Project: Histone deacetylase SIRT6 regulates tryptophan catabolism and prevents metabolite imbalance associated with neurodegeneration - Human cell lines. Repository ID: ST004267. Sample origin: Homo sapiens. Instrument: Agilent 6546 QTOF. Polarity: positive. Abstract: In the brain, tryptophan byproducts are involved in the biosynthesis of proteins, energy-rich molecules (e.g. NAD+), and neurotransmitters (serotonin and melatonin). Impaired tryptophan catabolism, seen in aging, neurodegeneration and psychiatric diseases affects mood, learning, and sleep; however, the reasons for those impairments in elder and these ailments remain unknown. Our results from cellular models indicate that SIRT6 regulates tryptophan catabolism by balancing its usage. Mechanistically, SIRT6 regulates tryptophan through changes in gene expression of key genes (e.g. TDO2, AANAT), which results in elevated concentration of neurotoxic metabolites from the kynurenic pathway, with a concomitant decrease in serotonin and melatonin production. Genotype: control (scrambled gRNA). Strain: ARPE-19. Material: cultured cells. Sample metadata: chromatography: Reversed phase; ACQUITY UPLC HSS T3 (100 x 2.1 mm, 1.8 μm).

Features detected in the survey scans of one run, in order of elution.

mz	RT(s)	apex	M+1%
282.048	126	8.0e4	-
634.052	126	6.8e4	23
218.055	126	5.4e4	-
656.034	126	5.0e4	-
612.070	126	5.0e4	-
147.113	126	3.3e4	-
118.094	126	2.9e4	-
152.070	126	2.3e4	-
341.095	126	2.2e4	-
590.089	126	1.9e4	-
883.952	127	1.1e5	31
881.955	127	1.0e5	-
291.106	127	5.0e4	-
200.975	127	2.8e4	-
854.972	127	2.3e4	-
188.128	127	2.0e4	-
852.975	127	1.8e4	-
824.498	127	1.7e4	-
178.992	129	7.3e4	-
157.011	129	7.1e4	-
702.071	129	7.0e4	-
564.049	129	6.8e4	-
170.042	129	6.7e4	-
864.082	129	5.9e4	-
796.016	129	5.8e4	43
586.031	129	5.8e4	-
766.539	129	5.6e4	68
776.066	129	5.1e4	-
795.017	129	5.0e4	54
277.061	129	4.9e4	-
724.053	129	4.7e4	-
886.064	129	3.5e4	-
542.067	129	3.5e4	-
796.517	129	2.7e4	92
782.012	129	2.6e4	-
855.132	129	2.2e4	-
834.026	129	1.9e4	-
457.067	129	1.6e4	-
361.182	130	1.1e5	-
191.048	130	8.4e4	-
162.076	130	7.7e4	-
102.999	130	7.5e4	-
356.184	130	3.8e4	-
156.102	130	2.8e4	-
214.012	130	2.6e4	-
853.974	130	2.5e4	52
630.022	130	2.3e4	-
619.031	130	2.2e4	-
825.497	130	2.1e4	-
227.113	130	2.0e4	-
641.012	130	1.6e4	-
186.112	131	1.4e5	-
162.050	131	1.4e5	-
130.086	131	9.1e4	-
119.083	131	5.4e4	-
102.128	132	1.2e5	-
158.117	132	8.6e4	-
293.134	132	8.3e4	-
288.202	132	7.6e4	-
971.199	132	6.6e4	49
226.105	132	4.7e4	-
689.148	132	2.3e4	-
280.138	132	2.3e4	-
362.082	132	1.6e4	-
470.143	134	1.4e5	-
179.048	134	1.4e5	-
136.076	134	1.3e5	-
215.139	134	1.2e5	-
405.208	134	1.1e5	-
246.144	134	9.3e4	-
278.124	134	8.8e4	-
104.053	134	8.6e4	-
175.107	134	8.3e4	-
202.180	134	7.6e4	-
262.128	134	7.5e4	-
183.113	134	7.2e4	-
129.052	134	6.8e4	-
260.160	134	6.8e4	-
172.040	134	6.8e4	-
247.140	134	6.6e4	-
176.055	134	6.6e4	-
546.189	134	6.0e4	-
282.119	134	5.8e4	-
233.149	134	5.8e4	-
192.102	134	5.1e4	-
385.128	134	4.3e4	-
308.583	134	4.1e4	-
344.090	134	4.0e4	-
148.042	134	3.9e4	-
183.094	134	3.0e4	-
310.176	134	2.4e4	-
102.055	134	2.0e4	-
219.097	135	1.3e5	-
268.104	135	1.3e5	-
651.141	135	1.3e5	24
269.088	135	1.2e5	-
137.046	135	7.5e4	-
322.076	135	7.2e4	-
687.195	135	7.1e4	-
241.079	135	6.6e4	-
212.053	135	6.0e4	-
260.197	135	6.0e4	-
184.058	135	4.9e4	-
709.176	135	4.9e4	-
634.163	135	4.7e4	-
227.139	135	4.5e4	-
305.097	135	3.9e4	-
492.125	135	3.4e4	-
190.071	135	3.1e4	-
420.179	135	2.6e4	-
252.108	135	2.1e4	-
270.144	135	1.8e4	-
453.171	136	1.2e5	-
986.187	136	1.1e5	46
327.079	136	8.5e4	-
401.213	136	7.5e4	-
342.072	136	7.3e4	-
321.165	136	6.1e4	-
294.154	136	6.0e4	-
370.200	136	5.9e4	-
651.114	136	5.2e4	-
436.191	136	4.9e4	-
291.069	136	4.8e4	-
673.123	136	4.6e4	-
241.115	136	4.6e4	-
206.117	136	4.4e4	-
306.080	136	4.1e4	-
527.104	136	3.1e4	-
544.081	136	3.0e4	-
978.193	136	2.6e4	-
673.095	136	2.5e4	-
568.171	136	2.3e4	-
513.138	136	2.1e4	-
360.032	136	1.8e4	-
364.117	137	1.1e5	-
701.086	137	9.7e4	39
366.040	137	7.2e4	-
703.100	137	7.0e4	-
226.045	137	6.3e4	-
220.037	137	5.6e4	-
386.099	137	5.6e4	-
220.019	137	5.2e4	-
236.998	137	4.8e4	-
725.082	137	4.6e4	-
368.028	137	4.3e4	-
174.013	137	4.2e4	-
154.092	137	3.5e4	-
388.022	137	3.1e4	-
277.061	137	2.8e4	-
859.049	137	2.7e4	-
537.561	137	2.4e4	-
349.060	137	2.1e4	-
881.031	137	2.1e4	-
903.013	137	1.6e4	-
222.196	139	1.0e5	15
431.995	139	9.9e4	-
351.176	139	9.6e4	-
220.081	139	8.0e4	-
499.115	139	6.6e4	-
171.062	139	5.1e4	-
264.045	139	5.1e4	-
489.953	139	5.0e4	-
100.112	139	4.9e4	-
180.102	139	4.5e4	-
433.992	139	4.2e4	-
521.097	139	4.2e4	-
723.068	139	4.0e4	35
491.950	139	3.6e4	-
390.010	139	2.9e4	-
231.972	139	2.4e4	-
781.026	139	2.2e4	-
543.077	139	2.0e4	-
284.003	139	1.9e4	-
766.037	139	1.8e4	-
535.971	139	1.6e4	-
138.052	140	1.1e5	-
247.128	140	9.0e4	14
214.068	140	6.3e4	-
101.003	140	5.5e4	-
275.075	140	3.8e4	-
233.113	140	3.4e4	-
170.042	140	3.4e4	-
269.109	140	2.6e4	-
312.781	140	2.4e4	-
547.911	140	2.2e4	-
549.909	140	2.1e4	-
192.961	140	1.9e4	-
607.867	140	1.8e4	-
513.989	140	1.6e4	-
90.055	141	6.6e4	-
169.058	141	4.2e4	-
170.021	141	4.2e4	-
237.088	141	3.8e4	-
233.988	141	3.7e4	-
114.055	141	3.5e4	-
225.120	141	2.4e4	-
261.144	142	1.0e5	15
341.095	142	6.1e4	-
376.060	142	5.3e4	-
283.126	142	4.1e4	-
319.113	142	3.1e4	-
354.078	142	2.0e4	-
363.076	142	2.0e4	-
387.100	144	1.4e5	16
293.980	144	1.2e5	-
349.941	144	1.0e5	-
445.059	144	1.0e5	17
503.017	144	8.1e4	-
270.001	144	7.6e4	-
505.015	144	7.0e4	-
271.998	144	5.0e4	-
790.103	144	4.9e4	23
812.085	144	4.8e4	32
562.973	144	4.6e4	-
407.900	144	4.5e4	-
305.170	144	3.7e4	-
192.039	144	3.7e4	-
467.855	144	3.7e4	-
365.118	144	3.6e4	-
560.976	144	3.6e4	-
302.011	144	3.4e4	-
353.935	144	3.2e4	-
257.115	144	3.1e4	-
834.066	144	2.9e4	28
620.931	144	2.9e4	-
639.096	144	2.7e4	-
251.995	144	2.6e4	-
307.956	144	2.6e4	-
450.207	144	2.4e4	-
196.058	144	2.4e4	-
172.056	144	2.4e4	-
87.093	144	2.3e4	-
507.012	144	2.2e4	-
244.053	144	2.2e4	-
295.977	144	2.2e4	-
465.858	144	2.2e4	-
345.116	144	2.1e4	-
564.970	144	2.0e4	-
622.928	144	2.0e4	-
164.920	144	1.9e4	-
87.106	144	1.9e4	-
749.005	144	1.8e4	-
856.049	144	1.8e4	-
618.934	144	1.8e4	-
309.954	144	1.8e4	-
685.179	144	1.8e4	-
367.912	144	1.8e4	-
525.813	144	1.7e4	-
365.915	144	1.6e4	-
351.938	145	9.6e4	-
334.196	145	7.8e4	-
203.102	145	6.9e4	-
249.998	145	5.9e4	-
409.897	145	5.4e4	-
225.084	145	4.9e4	-
334.147	145	4.5e4	22
219.026	145	3.0e4	-
142.938	145	2.8e4	-
469.852	145	2.3e4	-
768.121	145	2.1e4	-
162.998	146	1.2e5	-
396.014	146	5.4e4	-
338.055	146	4.6e4	-
211.053	146	4.3e4	-
411.894	146	2.6e4	-
189.123	147	7.6e4	-
242.938	147	7.4e4	-
184.980	147	5.5e4	-
108.042	147	4.6e4	-
101.023	147	4.6e4	-
141.016	147	4.2e4	-
283.069	147	4.1e4	-
220.956	147	4.0e4	-
300.896	147	2.9e4	-
244.935	147	2.3e4	-
302.894	147	1.8e4	-
329.041	149	9.3e4	-
221.095	149	5.0e4	-
307.064	149	3.4e4	-
351.023	149	3.2e4	-
277.175	150	9.4e4	-
207.024	150	9.3e4	-
184.037	150	8.0e4	-
286.964	150	3.1e4	-
229.006	150	2.9e4	-
169.985	150	2.7e4	-
145.049	150	2.5e4	-
354.127	150	2.3e4	-
264.982	150	2.0e4	-
86.060	151	7.2e4	-
313.136	151	7.2e4	-
128.070	151	3.9e4	-
101.003	151	3.6e4	-
245.149	151	2.7e4	-
190.045	151	2.3e4	-
559.080	151	2.3e4	41
162.058	153	1.2e5	13
225.120	153	4.0e4	-
548.089	153	3.4e4	44
298.114	153	1.9e4	-
308.918	154	1.2e5	-
228.977	154	1.1e5	-
149.020	154	9.3e4	-
240.120	154	8.6e4	13
266.933	154	5.5e4	-
366.876	154	5.4e4	-
310.915	154	4.7e4	-
127.038	154	4.3e4	-
368.873	154	3.8e4	-
426.831	154	3.2e4	-
206.977	154	2.7e4	-
157.083	154	2.6e4	-
424.835	154	2.6e4	-
324.891	154	2.2e4	-
484.790	154	2.1e4	-
318.946	154	1.6e4	-
180.101	155	6.3e4	-
143.068	155	6.3e4	-
280.129	155	3.1e4	-
394.065	156	1.0e5	17
416.046	156	7.3e4	-
98.919	156	4.7e4	-
474.005	156	3.4e4	-
472.239	156	3.2e4	24
130.159	156	2.0e4	-
96.044	156	1.9e4	-
531.964	156	1.8e4	-
589.920	156	1.6e4	-
533.961	156	1.6e4	-
204.132	158	2.4e4	-
382.121	158	2.4e4	-
104.107	159	9.1e4	8
184.058	159	6.3e4	-
211.105	159	4.6e4	-
200.859	159	4.2e4	-
454.181	159	3.1e4	-
192.024	159	3.0e4	-
162.076	159	2.4e4	-
233.087	159	2.2e4	-
266.849	159	1.9e4	-
198.862	160	1.1e5	-
218.982	160	6.4e4	-
148.004	160	5.6e4	-
206.893	160	5.2e4	-
198.052	160	4.4e4	-
294.154	160	4.2e4	-
208.890	160	3.6e4	-
430.696	160	3.4e4	-
432.693	160	3.4e4	-
203.081	160	2.8e4	-
264.013	160	2.7e4	-
312.120	160	2.6e4	-
243.074	160	2.3e4	-
181.026	160	1.9e4	-
376.731	160	1.7e4	-
146.117	160	1.7e4	-
233.099	160	1.7e4	-
96.922	161	1.1e5	-
201.073	161	8.6e4	-
258.817	161	5.5e4	-
296.121	161	4.4e4	-
488.654	161	2.0e4	-
254.823	163	8.8e4	-
166.047	163	5.0e4	-
144.065	163	4.7e4	-
312.782	163	4.4e4	-
316.776	163	4.4e4	-
279.229	163	4.0e4	-
370.740	163	2.7e4	-
269.113	163	2.6e4	-
152.068	163	2.2e4	-
212.091	163	2.0e4	-
137.071	163	1.9e4	-
156.138	163	1.7e4	-
318.773	163	1.7e4	-
196.865	164	1.1e5	-
326.145	164	1.1e5	15
256.820	164	1.1e5	-
314.779	164	6.7e4	-
263.095	164	5.9e4	-
307.260	164	3.1e4	-
264.852	164	1.9e4	-
214.836	164	1.9e4	-
434.690	164	1.8e4	-
548.609	164	1.6e4	-
271.074	165	5.8e4	15
372.737	165	4.8e4	-
374.734	165	3.9e4	-
298.114	165	3.5e4	-
142.900	165	3.0e4	-
490.651	165	2.4e4	-
272.794	165	2.2e4	-
216.922	165	2.2e4	-
320.095	165	1.9e4	-
212.839	165	1.9e4	-
144.047	165	1.7e4	-
148.935	166	3.9e4	-
118.094	166	2.8e4	-
352.111	166	2.5e4	-
527.955	166	1.7e4	-
